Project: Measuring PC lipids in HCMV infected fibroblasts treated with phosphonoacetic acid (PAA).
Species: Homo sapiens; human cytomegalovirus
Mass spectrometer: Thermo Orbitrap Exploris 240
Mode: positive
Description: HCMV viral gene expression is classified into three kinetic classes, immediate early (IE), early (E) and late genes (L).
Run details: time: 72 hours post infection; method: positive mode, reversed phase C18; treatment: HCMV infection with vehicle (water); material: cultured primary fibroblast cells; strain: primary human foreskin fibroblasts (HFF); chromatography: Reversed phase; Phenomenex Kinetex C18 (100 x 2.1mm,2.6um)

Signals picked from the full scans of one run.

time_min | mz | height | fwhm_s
4.65 | 404.2363 | 6.6e4 | 16
4.67 | 892.5419 | 6.8e4 | 19
4.68 | 519.3247 | 1.0e5 | 13
4.68 | 419.3158 | 6.4e4 | 6
4.68 | 563.4054 | 6.2e4 | 8
4.70 | 583.3240 | 1.7e5 | 13
4.70 | 205.0859 | 1.2e5 | 36
4.70 | 680.3117 | 8.5e4 | 17
4.70 | 303.2320 | 8.3e4 | 18
4.72 | 530.3239 | 7.3e5 | 13
4.72 | 494.2266 | 1.4e5 | 9
4.72 | 445.1739 | 1.1e5 | 9
4.72 | 660.2472 | 9.8e4 | 13
4.72 | 601.3345 | 9.6e4 | 10
4.72 | 623.3164 | 8.3e4 | 12
4.72 | 248.0254 | 6.8e4 | 30
4.73 | 355.0699 | 4.9e5 | 46
4.73 | 612.1816 | 6.7e4 | 20
4.73 | 908.2581 | 6.2e4 | 8
4.75 | 417.1426 | 2.7e5 | 12
4.75 | 572.3710 | 1.9e5 | 13
4.75 | 614.4835 | 1.1e5 | 40
4.75 | 574.2877 | 9.5e4 | 9
4.75 | 236.1726 | 7.4e4 | 82
4.75 | 373.2929 | 6.3e4 | 8
4.76 | 552.3059 | 1.5e5 | 12
4.76 | 289.2736 | 1.3e5 | 13
4.76 | 282.2791 | 6.8e4 | 19
4.78 | 371.1012 | 5.9e5 | 47
4.78 | 425.2145 | 1.5e5 | 31
4.78 | 270.2509 | 7.7e4 | 10
4.78 | 702.5360 | 7.5e4 | 16
4.80 | 385.2926 | 2.0e5 | 10
4.80 | 548.2957 | 6.3e4 | 15
4.81 | 600.2351 | 2.8e5 | 7
4.81 | 526.3137 | 2.7e5 | 14
4.81 | 548.3710 | 1.9e5 | 15
4.81 | 372.2898 | 1.7e5 | 11
4.81 | 504.3529 | 1.6e5 | 26
4.81 | 462.3060 | 1.4e5 | 12
4.81 | 403.1273 | 1.0e5 | 16
4.81 | 670.3134 | 8.5e4 | 9
4.81 | 570.2783 | 7.4e4 | 11
4.81 | 392.3734 | 6.7e4 | 10
4.81 | 317.2478 | 6.7e4 | 4
4.81 | 363.3103 | 6.6e4 | 6
4.81 | 684.3288 | 6.4e4 | 10
4.83 | 403.2326 | 2.1e5 | 32
4.83 | 490.3374 | 1.3e5 | 14
4.83 | 350.3265 | 1.2e5 | 14
4.83 | 468.3892 | 9.3e4 | 32
4.83 | 329.1594 | 8.4e4 | 14
4.83 | 237.2213 | 8.3e4 | 18
4.83 | 333.3000 | 7.7e4 | 15
4.83 | 996.6040 | 7.3e4 | 16
4.83 | 348.2896 | 6.7e4 | 6
4.84 | 355.2819 | 7.1e5 | 11
4.84 | 438.2979 | 3.4e5 | 13
4.84 | 506.3241 | 1.6e5 | 13
4.84 | 864.5256 | 9.9e4 | 22
4.86 | 269.2475 | 2.7e5 | 12
4.86 | 424.8968 | 1.5e5 | 51
4.86 | 760.5822 | 7.2e4 | 17
4.86 | 445.1198 | 6.1e4 | 54
4.88 | 238.0787 | 1.2e5 | 12
4.88 | 512.3708 | 8.2e4 | 13
4.88 | 482.8548 | 7.0e4 | 6
4.88 | 371.2558 | 6.1e4 | 8
4.89 | 360.1509 | 3.5e5 | 9
4.89 | 312.0974 | 3.1e5 | 9
4.89 | 514.3504 | 6.7e4 | 8
4.89 | 549.3738 | 6.4e4 | 16
4.91 | 343.1241 | 1.3e5 | 9
4.91 | 512.4154 | 1.2e5 | 10
4.91 | 368.3392 | 8.1e4 | 10
4.91 | 733.4511 | 7.0e4 | 13
4.92 | 313.0948 | 2.9e5 | 10
4.92 | 510.3552 | 2.2e5 | 12
4.92 | 706.2435 | 1.7e5 | 8
4.92 | 556.3396 | 1.5e5 | 8
4.92 | 221.1172 | 1.2e5 | 10
4.92 | 255.2319 | 1.0e5 | 12
4.92 | 658.5096 | 9.8e4 | 41
4.92 | 440.3136 | 8.0e4 | 9
4.92 | 300.2896 | 7.9e4 | 10
4.92 | 700.2529 | 6.9e4 | 22
4.92 | 460.2798 | 6.9e4 | 10
4.94 | 556.3971 | 1.3e5 | 11
4.94 | 239.0762 | 7.9e4 | 10
4.96 | 389.3262 | 8.4e4 | 11
4.96 | 908.5519 | 8.3e4 | 29
4.96 | 377.2665 | 6.6e4 | 11
4.96 | 677.5382 | 6.4e4 | 17
4.97 | 562.4016 | 2.4e5 | 16
4.97 | 464.3133 | 1.9e5 | 11
4.97 | 526.4311 | 1.9e5 | 36
4.97 | 570.4571 | 1.6e5 | 23
4.97 | 480.3446 | 1.5e5 | 12
4.97 | 279.0934 | 7.3e4 | 23
4.97 | 424.3633 | 6.8e4 | 32
4.97 | 952.5782 | 6.4e4 | 25
4.99 | 367.3359 | 2.6e5 | 9
4.99 | 575.3758 | 1.7e5 | 9
4.99 | 357.0668 | 1.0e5 | 32
4.99 | 628.4989 | 8.4e4 | 22
4.99 | 776.4726 | 7.5e4 | 15
4.99 | 762.2192 | 7.4e4 | 14
5.00 | 385.3465 | 4.4e5 | 7
5.00 | 411.3081 | 4.3e5 | 10
5.00 | 381.2976 | 3.6e5 | 10
5.00 | 356.0696 | 1.4e5 | 26
5.00 | 329.2475 | 9.7e4 | 9
5.02 | 305.2474 | 2.0e5 | 10
5.02 | 584.4725 | 1.7e5 | 21
5.02 | 576.3029 | 1.6e5 | 8
5.02 | 475.2972 | 1.3e5 | 15
5.02 | 554.1756 | 1.2e5 | 8
5.02 | 536.3708 | 9.0e4 | 10
5.02 | 336.3260 | 8.4e4 | 37
5.02 | 244.2271 | 7.9e4 | 25
5.02 | 428.3370 | 7.4e4 | 23
5.02 | 732.4471 | 6.2e4 | 14
5.04 | 532.3395 | 8.3e5 | 9
5.04 | 688.4291 | 9.5e4 | 11
5.04 | 820.4990 | 9.0e4 | 16
5.04 | 240.2321 | 6.3e4 | 12
5.05 | 554.3213 | 2.8e5 | 7
5.05 | 315.1378 | 2.0e5 | 8
5.05 | 501.3394 | 1.6e5 | 9
5.05 | 428.3734 | 7.3e4 | 13
5.05 | 497.3812 | 6.9e4 | 15
5.07 | 576.4173 | 3.3e5 | 19
5.07 | 574.3866 | 2.5e5 | 7
5.07 | 563.4052 | 1.0e5 | 17
5.07 | 492.1659 | 8.7e4 | 25
5.07 | 400.3118 | 8.4e4 | 5
5.07 | 281.2466 | 8.1e4 | 9
5.07 | 394.3529 | 7.5e4 | 11
5.07 | 226.1995 | 7.1e4 | 28
5.07 | 377.3262 | 6.6e4 | 9
5.08 | 430.3891 | 1.5e5 | 33
5.08 | 374.3628 | 1.0e5 | 10
5.08 | 534.3706 | 9.4e4 | 13
5.08 | 548.3862 | 7.2e4 | 37
5.10 | 508.3759 | 7.8e5 | 11
5.10 | 540.4468 | 1.7e5 | 20
5.10 | 506.3602 | 9.6e4 | 17
5.10 | 369.2982 | 7.5e4 | 10
5.12 | 326.3054 | 3.3e5 | 9
5.12 | 399.3082 | 2.7e5 | 9
5.12 | 251.0468 | 1.8e5 | 35
5.12 | 530.4416 | 9.3e4 | 6
5.12 | 341.3052 | 8.1e4 | 13
5.12 | 898.3967 | 7.3e4 | 4
5.12 | 340.3484 | 6.5e4 | 8
5.12 | 835.2394 | 6.5e4 | 20
5.13 | 508.3399 | 3.1e5 | 9
5.13 | 526.2879 | 2.7e5 | 9
5.13 | 343.2113 | 8.4e4 | 11
5.13 | 279.0934 | 7.5e4 | 5
5.15 | 504.3059 | 4.8e5 | 8
5.15 | 530.3217 | 1.2e5 | 10
5.15 | 662.2627 | 1.1e5 | 10
5.15 | 434.3394 | 9.5e4 | 10
5.15 | 850.5111 | 7.2e4 | 8
5.16 | 268.2634 | 1.6e5 | 8
5.16 | 527.3552 | 1.4e5 | 7
5.16 | 496.4204 | 1.4e5 | 29
5.18 | 313.2737 | 3.9e5 | 7
5.18 | 546.3530 | 3.2e5 | 10
5.18 | 331.2843 | 2.6e5 | 8
5.18 | 558.3547 | 8.5e4 | 10
5.18 | 560.8710 | 8.4e4 | 18
5.18 | 625.2369 | 7.5e4 | 23
5.18 | 612.1816 | 7.4e4 | 16
5.18 | 326.3781 | 7.2e4 | 43
5.18 | 458.4200 | 6.5e4 | 7
5.20 | 452.3943 | 1.2e5 | 19
5.20 | 487.3605 | 1.2e5 | 7
5.20 | 687.2011 | 9.4e4 | 40
5.20 | 447.3469 | 8.8e4 | 24
5.21 | 337.2713 | 1.8e5 | 9
5.21 | 304.2611 | 1.1e5 | 7
5.21 | 369.2402 | 9.0e4 | 8
5.23 | 317.2409 | 2.2e5 | 25
5.23 | 356.9093 | 1.5e5 | 29
5.23 | 906.2593 | 1.2e5 | 16
5.23 | 265.2525 | 1.0e5 | 11
5.23 | 420.3318 | 9.0e4 | 17
5.23 | 556.4407 | 7.2e4 | 10
5.25 | 445.1735 | 8.2e4 | 5
5.25 | 507.3873 | 6.5e4 | 13
5.26 | 550.3866 | 3.8e5 | 11
5.28 | 445.1198 | 1.8e5 | 14
5.28 | 534.3555 | 1.7e5 | 7
5.28 | 548.4262 | 8.1e4 | 6
5.28 | 429.0886 | 7.9e4 | 9
5.28 | 325.2716 | 7.8e4 | 6
5.28 | 907.2597 | 6.9e4 | 6
5.28 | 248.0255 | 6.5e4 | 7
